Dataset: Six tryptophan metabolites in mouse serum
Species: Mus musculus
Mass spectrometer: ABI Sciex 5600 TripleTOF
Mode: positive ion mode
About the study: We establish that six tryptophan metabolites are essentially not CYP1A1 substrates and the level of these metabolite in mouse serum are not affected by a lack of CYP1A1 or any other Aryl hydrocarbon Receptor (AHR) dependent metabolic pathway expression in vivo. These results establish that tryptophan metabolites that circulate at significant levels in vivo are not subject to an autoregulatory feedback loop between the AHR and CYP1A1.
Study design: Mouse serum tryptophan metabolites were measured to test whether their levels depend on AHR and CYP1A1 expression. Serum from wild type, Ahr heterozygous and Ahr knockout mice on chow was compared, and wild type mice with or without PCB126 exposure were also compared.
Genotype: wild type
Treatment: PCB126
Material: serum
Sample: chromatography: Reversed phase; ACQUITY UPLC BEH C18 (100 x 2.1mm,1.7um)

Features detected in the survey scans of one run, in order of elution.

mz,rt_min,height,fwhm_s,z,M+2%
348.2022,12.44,2.7e3,10,-,-
397.1843,12.47,8.8e3,10,1,-
583.2549,12.47,5.1e3,7,-,-
392.2292,12.47,3.1e3,10,-,-
403.2337,12.51,3.7e4,7,1,-
425.2153,12.51,3.4e4,7,1,-
420.2598,12.51,1.0e4,7,1,-
385.2230,12.51,7.6e3,7,-,-
441.2098,12.51,5.5e3,10,-,-
233.1538,12.51,4.2e3,10,-,-
291.1574,12.51,4.1e3,10,-,-
456.1449,12.51,3.7e3,7,-,-
436.2550,12.51,2.8e3,40,1,-
344.2803,12.63,7.0e3,12,1,-
409.1633,12.63,5.2e3,12,-,-
237.1851,12.63,2.3e3,7,-,-
395.2055,12.67,5.7e3,10,-,-
355.2124,12.67,3.5e3,14,-,-
373.2208,12.67,3.2e3,24,-,-
390.2509,12.67,3.2e3,10,-,-
213.1099,12.71,2.3e3,128,-,-
417.2487,12.79,2.0e4,10,1,6
471.3471,12.83,3.8e3,14,1,-
370.2957,12.87,1.8e4,10,1,5
367.2095,12.87,3.8e3,10,-,-
437.1941,12.91,2.7e4,7,-,-
241.1804,12.91,3.8e3,10,-,-
339.2152,12.95,5.7e3,12,-,-
241.1414,12.99,3.8e3,12,-,-
397.3148,12.99,2.4e3,7,-,-
350.2539,13.03,4.5e3,10,-,-
431.2643,13.07,1.1e4,7,1,-
469.3307,13.07,5.0e3,10,1,-
408.3091,13.11,3.6e3,14,1,-
437.1938,13.19,1.4e5,10,1,-
415.2116,13.23,1.4e5,7,1,4
432.2387,13.23,4.2e4,10,-,-
398.3270,13.23,2.6e4,7,1,-
851.3980,13.23,1.8e4,7,1,-
460.2699,13.23,1.8e4,12,-,-
409.2202,13.23,4.4e3,10,-,-
302.3053,13.23,2.5e3,7,-,-
337.2347,13.27,5.7e3,21,1,-
588.3654,13.27,4.2e3,10,-,-
195.1015,13.27,4.0e3,12,-,-
167.0702,13.27,2.7e3,10,-,-
445.2806,13.31,2.4e4,12,-,-
516.3074,13.31,3.7e3,12,-,-
472.3423,13.31,2.4e3,7,-,-
448.3426,13.35,7.0e3,7,-,-
492.3081,13.39,6.7e3,10,-,-
337.1055,13.43,1.1e4,10,1,-
385.2343,13.43,4.4e3,14,-,-
331.2637,13.43,3.6e3,14,-,-
491.3045,13.43,2.8e3,10,-,-
449.3278,13.43,2.3e3,19,-,-
307.2639,13.46,1.2e4,17,1,-
452.3139,13.46,3.5e3,10,-,-
400.3425,13.50,1.4e5,10,1,-
380.2567,13.50,7.4e4,10,1,-
325.3583,13.50,5.8e3,12,-,-
402.2385,13.50,4.0e3,7,1,-
269.2110,13.50,3.2e3,10,-,-
362.2458,13.50,2.9e3,7,-,-
542.3238,13.58,6.6e5,7,1,7
468.3088,13.58,1.9e5,7,1,-
500.2780,13.58,1.3e5,10,1,5
490.2903,13.58,2.8e4,7,-,-
476.2775,13.58,1.3e4,10,1,-
522.2592,13.58,1.0e4,10,1,-
299.6257,13.58,7.3e3,10,-,-
290.6400,13.58,6.6e3,10,-,-
524.2791,13.58,6.1e3,7,-,-
564.3069,13.62,1.1e5,7,1,-
566.3223,13.62,3.0e4,12,1,-
503.3178,13.62,3.9e3,12,-,-
480.3099,13.62,2.7e3,12,-,-
524.3719,13.62,2.3e3,26,-,-
518.3242,13.66,1.9e5,12,1,6
540.3061,13.66,4.3e4,10,1,-
382.2724,13.66,3.9e4,7,1,-
506.3236,13.66,9.8e3,7,1,-
530.3241,13.66,5.7e3,12,-,-
569.3881,13.66,3.7e3,29,-,-
627.4316,13.66,2.6e3,57,-,-
389.2520,13.66,2.6e3,105,-,-
367.2691,13.66,2.5e3,33,-,-
453.3069,13.66,2.5e3,43,-,-
597.3851,13.66,2.3e3,31,-,-
525.3652,13.70,2.6e3,31,-,-
512.3352,13.74,6.0e4,7,1,-
452.2779,13.74,1.8e4,10,-,-
534.3177,13.74,1.4e4,7,-,-
255.2325,13.74,2.8e3,14,-,-
494.3240,13.78,8.9e5,10,1,4
516.3066,13.78,1.4e5,10,1,-
275.6263,13.78,7.1e3,10,-,-
688.3473,13.78,4.3e3,10,-,-
505.3157,13.78,3.8e3,17,-,-
504.3075,13.78,3.5e3,12,-,-
449.3278,13.78,3.4e3,17,-,-
385.2744,13.82,7.3e3,12,-,-
357.2783,13.86,4.8e3,12,-,-
483.3499,13.86,3.4e3,12,-,-
685.4751,13.86,2.8e3,29,-,-
526.2938,13.90,9.0e5,10,1,7
548.2758,13.90,5.8e4,12,-,-
303.6477,13.90,1.3e4,12,-,-
572.3011,13.90,7.2e3,14,2,-
313.6320,13.90,6.7e3,12,-,-
558.2925,13.90,5.4e3,19,-,-
624.2632,13.90,4.9e3,12,-,-
521.1991,13.90,4.3e3,12,-,-
295.6603,13.90,4.3e3,12,-,-
496.3766,13.90,3.2e3,10,-,-
568.3399,13.94,3.9e6,7,1,6
590.3223,13.94,2.3e5,7,1,6
482.3246,13.94,1.4e5,7,1,-
671.4424,13.94,2.7e4,17,1,-
566.5394,13.94,1.9e4,10,-,-
312.6348,13.94,1.7e4,7,-,-
550.3278,13.94,9.3e3,7,-,-
584.3361,13.94,6.5e3,14,-,-
538.4239,13.94,5.2e3,10,-,-
558.8021,13.94,3.7e3,12,-,-
539.4265,13.94,3.1e3,10,-,-
655.4247,13.94,2.9e3,17,1,-
544.3407,13.98,2.1e6,7,1,-
502.2942,13.98,3.2e5,10,1,7
478.2936,13.98,1.8e5,7,1,5
566.3225,13.98,1.1e5,10,1,-
547.3524,13.98,1.8e4,24,-,-
524.2772,13.98,1.7e4,10,1,-
560.3027,13.98,1.2e4,12,-,-
500.2748,13.98,1.0e4,17,-,-
300.6351,13.98,6.8e3,14,-,-
551.3124,13.98,6.8e3,14,2,-
831.9649,13.98,6.1e3,12,1,-
820.4640,13.98,4.6e3,14,-,-
562.2992,13.98,3.3e3,14,-,-
520.3398,14.02,5.1e6,10,1,8
518.6892,14.02,5.2e4,14,-,-
502.3292,14.02,1.5e4,14,-,-
623.4403,14.02,1.1e4,12,1,-
536.3366,14.02,6.4e3,12,-,-
468.2385,14.02,6.1e3,19,-,-
412.2113,14.02,4.3e3,17,-,-
542.3229,14.06,2.5e5,12,1,-
548.3004,14.06,3.6e4,17,2,-
807.9661,14.06,2.5e4,7,1,28
539.3148,14.06,1.9e4,10,2,-
288.6350,14.06,1.7e4,19,-,-
279.6480,14.06,1.4e4,10,2,-
798.9805,14.06,1.3e4,7,-,-
547.3005,14.06,9.0e3,14,2,-
531.3245,14.06,8.5e3,26,-,-
289.6328,14.06,8.0e3,10,-,-
271.6596,14.06,6.8e3,17,-,-
802.4896,14.06,6.4e3,12,2,-
559.2942,14.06,4.1e3,21,-,-
287.6338,14.06,3.6e3,19,-,-
552.3301,14.06,2.8e3,24,-,-
524.3689,14.10,4.5e3,12,-,-
610.3106,14.10,2.6e3,7,-,-
570.3556,14.14,3.0e5,7,1,7
592.3362,14.14,5.9e4,12,-,-
529.3106,14.14,2.3e4,17,-,-
281.2479,14.14,4.8e3,10,-,-
511.3483,14.14,3.2e3,14,-,-
583.4018,14.14,2.6e3,19,-,-
569.3892,14.14,2.4e3,21,-,-
541.3825,14.14,2.2e3,29,-,-
546.3563,14.18,1.8e5,10,-,-
508.3405,14.18,1.1e5,12,1,-
530.3213,14.18,2.1e4,10,-,-
580.4147,14.18,3.0e3,12,-,-
496.3401,14.22,2.5e6,7,1,6
518.3229,14.22,2.3e5,7,1,-
454.2946,14.22,2.4e4,12,-,-
267.6484,14.22,1.1e4,7,-,-
276.6347,14.22,6.3e3,10,-,-
468.3448,14.22,5.7e3,7,-,-
313.1665,14.22,4.5e3,19,-,-
240.1017,14.22,4.0e3,21,-,-
536.3011,14.22,3.3e3,14,-,-
558.4046,14.22,2.9e3,17,-,-
480.3418,14.26,6.4e3,12,-,-
280.1736,14.26,3.8e3,12,-,-
365.1375,14.30,7.7e3,7,-,-
453.3100,14.30,3.2e3,14,-,-
553.3594,14.30,2.7e3,12,-,-
293.1971,14.30,2.2e3,17,-,-
546.3555,14.34,1.8e6,7,1,5
568.3384,14.34,1.9e5,7,1,-
504.3096,14.34,5.2e4,12,-,-
301.6420,14.34,1.4e4,7,-,-
302.6404,14.34,6.1e3,7,-,-
549.3083,14.38,5.1e3,14,2,-
534.3579,14.38,3.6e3,21,-,-
454.2936,14.41,1.2e5,10,1,-
496.3392,14.45,5.1e6,10,1,8
991.6717,14.45,3.9e6,10,1,14
518.3220,14.45,2.6e5,14,1,-
772.9662,14.45,2.3e4,17,-,-
478.3299,14.45,2.2e4,10,1,-
527.3219,14.45,1.3e4,14,1,-
507.3261,14.45,9.5e3,24,2,-
515.3148,14.49,2.2e4,17,1,-
524.8020,14.49,2.1e4,17,1,-
599.4395,14.49,2.0e4,12,1,-
496.2341,14.49,1.8e4,10,-,-
276.6337,14.49,1.0e4,14,2,-
784.9785,14.49,7.1e3,12,-,-
297.1474,14.49,6.7e3,26,-,-
523.8010,14.49,6.5e3,10,-,-
765.9874,14.49,5.9e3,10,-,-
268.1493,14.49,3.6e3,26,-,-
278.1328,14.49,2.5e3,19,-,-
399.2513,14.53,1.3e4,10,-,-
537.3081,14.53,5.4e3,21,-,-
275.6338,14.53,4.2e3,10,-,-
597.3761,14.53,4.1e3,10,-,-
591.2625,14.53,3.9e3,26,-,-
421.2322,14.53,3.5e3,10,-,-
686.4748,14.53,3.4e3,29,-,-
580.2940,14.53,3.2e3,14,-,-
598.2689,14.53,2.9e3,21,-,-
459.2471,14.53,2.7e3,10,-,-
586.3069,14.57,5.5e3,10,-,-
434.2229,14.57,3.3e3,7,-,-
495.3154,14.57,2.8e3,40,-,-
546.3526,14.61,5.9e4,10,1,-
395.2205,14.61,2.6e4,10,1,33
568.3378,14.61,1.8e4,12,-,-
257.2474,14.61,5.6e3,12,-,-
354.1926,14.61,4.8e3,17,-,-
611.4028,14.61,2.9e3,24,-,-
655.4298,14.61,2.6e3,36,-,-
704.5021,14.61,2.4e3,12,-,-
393.2190,14.61,2.3e3,17,-,-
612.3255,14.65,7.2e3,19,-,-
834.5158,14.65,4.3e3,14,-,-
522.3555,14.69,4.4e6,10,1,5
544.3384,14.69,3.1e5,12,1,-
480.3094,14.69,8.4e4,10,1,7
520.7008,14.69,2.9e4,7,1,-
541.3294,14.69,2.4e4,7,1,9
540.3672,14.69,2.3e4,12,-,-
549.3174,14.69,9.0e3,12,-,-
290.6404,14.69,7.7e3,17,-,-
502.2921,14.69,6.0e3,12,-,-
534.3442,14.69,5.8e3,12,1,-
272.6661,14.69,4.7e3,12,-,-
560.3123,14.69,4.7e3,12,-,-
583.4000,14.69,2.6e3,24,-,-
550.3163,14.73,3.9e4,7,2,-
551.3160,14.73,2.1e4,12,2,-
289.6415,14.73,1.4e4,12,2,-
280.6543,14.73,1.3e4,12,2,-
533.3415,14.73,1.0e4,21,-,-
553.3323,14.73,6.2e3,10,-,-
561.3119,14.73,3.7e3,14,-,-
273.1666,14.73,3.1e3,21,-,-
288.1417,14.73,2.5e3,10,-,-
572.3720,14.77,2.8e4,12,1,-
548.3715,14.77,2.2e4,7,1,-
594.3536,14.77,8.2e3,10,-,-
453.3072,14.77,2.3e3,67,-,-
482.3601,14.81,1.9e5,10,1,-
504.3431,14.81,4.7e4,10,1,9
548.0207,14.81,3.4e3,7,-,-
447.2927,14.81,3.3e3,14,-,-
744.4931,14.85,3.0e3,12,-,-
517.0146,14.85,2.7e3,10,-,-
768.9834,14.85,2.3e3,10,-,-
700.4671,14.89,4.3e3,10,2,-
722.4785,14.89,3.5e3,10,1,-
678.4541,14.93,4.1e3,12,2,-
656.4388,14.93,3.3e3,12,2,-
580.3613,14.93,2.8e3,7,-,-
609.3410,14.97,1.3e4,10,1,-
604.3854,14.97,7.3e3,10,1,-
634.4279,14.97,4.3e3,10,2,-
506.3262,15.01,6.7e3,10,1,-
612.4128,15.01,2.6e3,10,2,-
464.3144,15.01,2.5e3,12,-,-
293.6628,15.01,2.4e3,7,-,-
548.3719,15.05,1.8e5,7,1,6
570.3538,15.05,3.5e4,7,1,-
598.3906,15.05,5.6e3,24,-,-
302.6496,15.05,3.1e3,12,-,-
546.3699,15.05,2.3e3,10,-,-
510.3560,15.09,5.7e5,10,1,4
532.3382,15.09,1.1e5,10,1,6
508.3775,15.09,7.3e4,10,1,-
530.3590,15.09,1.4e4,10,-,-
598.3859,15.09,7.9e3,19,-,-
468.3103,15.09,6.9e3,10,-,-
283.6427,15.09,5.1e3,12,-,-
274.6553,15.09,5.1e3,14,-,-
304.1556,15.09,3.6e3,12,-,-
594.3770,15.09,3.4e3,14,1,-
521.3422,15.09,2.6e3,17,-,-
590.3832,15.13,4.3e4,7,1,7
612.3638,15.13,1.1e4,7,-,-
333.2793,15.17,5.2e3,12,1,-
284.2952,15.21,6.8e3,14,1,-
527.3054,15.25,3.2e3,7,-,-
678.4776,15.29,2.2e3,12,-,-
590.4285,15.33,2.5e3,21,1,-
536.3713,15.37,2.3e4,12,1,6
502.3736,15.37,3.0e3,12,-,-
570.2823,15.37,2.9e3,17,1,-
546.3998,15.37,2.7e3,10,1,-
558.3525,15.40,4.0e3,17,-,-
419.2770,15.40,3.7e3,12,1,-
458.3473,15.40,3.5e3,12,1,-
463.3036,15.40,3.4e3,12,1,-
414.3206,15.40,2.2e3,12,-,-
277.2165,15.44,8.2e3,10,-,-
353.2694,15.44,6.2e3,10,-,-
375.2512,15.44,5.4e3,10,1,-
254.2482,15.44,2.6e3,7,-,-
482.3236,15.52,2.7e4,7,1,-
504.3054,15.52,3.8e3,7,-,-
341.3047,15.52,2.5e3,7,-,-
227.2010,15.52,2.4e3,19,-,-
524.3702,15.56,1.7e6,10,1,5
546.3528,15.56,3.1e5,10,1,6
281.6627,15.56,1.1e4,7,-,-
614.3396,15.56,1.0e4,12,1,-
522.7080,15.56,9.1e3,12,-,-
290.6485,15.56,3.8e3,7,-,-
562.3280,15.56,3.6e3,10,-,-
618.2597,15.56,2.6e3,12,-,-
324.2913,15.60,3.4e3,10,1,-
604.3085,15.60,3.2e3,10,-,-
337.2339,15.60,2.7e3,21,-,-
599.4342,15.60,2.6e3,19,-,-
547.5101,15.60,2.5e3,14,1,-
309.1320,15.60,2.4e3,21,-,-
283.2635,15.64,1.2e5,19,1,4
265.2528,15.64,5.5e4,19,1,-
380.2099,15.64,2.0e4,19,1,53
677.4498,15.64,7.1e3,7,-,-
339.1833,15.64,7.0e3,21,1,53
247.2427,15.64,5.8e3,19,1,-
321.2407,15.64,5.0e3,12,-,-
618.4291,15.64,3.9e3,14,1,-
373.2219,15.64,3.2e3,19,-,-
518.3246,15.64,3.1e3,12,-,-
321.2105,15.64,2.8e3,19,-,-
378.2100,15.64,2.7e3,19,-,-
319.2237,15.64,2.5e3,19,-,-
460.2387,15.64,2.5e3,21,-,-
271.1523,15.64,2.4e3,19,-,-
454.2984,15.64,2.4e3,12,-,-
213.1099,15.64,2.3e3,69,-,-
327.2280,15.68,3.5e3,12,-,-
346.2603,15.68,2.7e3,24,-,-
597.3836,15.68,2.2e3,12,-,-
468.3881,15.80,2.7e3,19,-,-
550.3871,15.84,1.6e4,10,-,-
429.3191,15.84,3.7e3,12,-,-
424.3635,15.84,3.5e3,10,-,-
385.2939,15.84,2.3e3,10,-,-
482.3245,15.92,1.2e5,10,1,6
504.3071,15.92,5.9e3,10,-,-
531.3097,15.92,3.9e3,12,-,-
464.3131,15.92,2.6e3,10,-,-
524.3711,15.96,4.9e6,10,1,7
546.3538,15.96,2.7e5,14,1,6
552.3321,15.96,4.0e4,12,2,-
627.4713,15.96,3.6e4,10,1,-
814.0133,15.96,3.0e4,10,2,-
522.7088,15.96,2.7e4,10,-,-
506.3614,15.96,2.4e4,10,1,-
543.3457,15.96,2.1e4,12,2,-
281.6634,15.96,1.6e4,12,2,-
290.6498,15.96,1.4e4,12,2,-
805.0287,15.96,1.3e4,10,2,-
555.3524,15.96,1.3e4,10,1,-
535.3573,15.96,1.2e4,10,2,-
551.3334,15.96,1.1e4,12,2,-
813.0181,15.96,8.5e3,10,2,-
797.0407,15.96,8.1e3,10,2,-
550.8302,15.96,7.4e3,12,-,-
538.3511,15.96,7.3e3,12,1,-
619.2930,15.96,3.5e3,17,-,-
289.6508,15.96,3.0e3,17,-,-
843.9894,15.96,2.5e3,10,-,-
637.3055,15.96,2.4e3,14,-,-
311.1633,16.00,9.3e3,12,2,-
808.5375,16.00,7.6e3,10,-,-
291.6482,16.00,6.3e3,12,2,-
312.1618,16.00,5.6e3,12,1,-
273.6741,16.00,4.9e3,14,2,-
562.3288,16.00,4.8e3,14,-,-
280.2638,16.00,4.3e3,7,-,-
294.1895,16.00,3.7e3,19,-,-
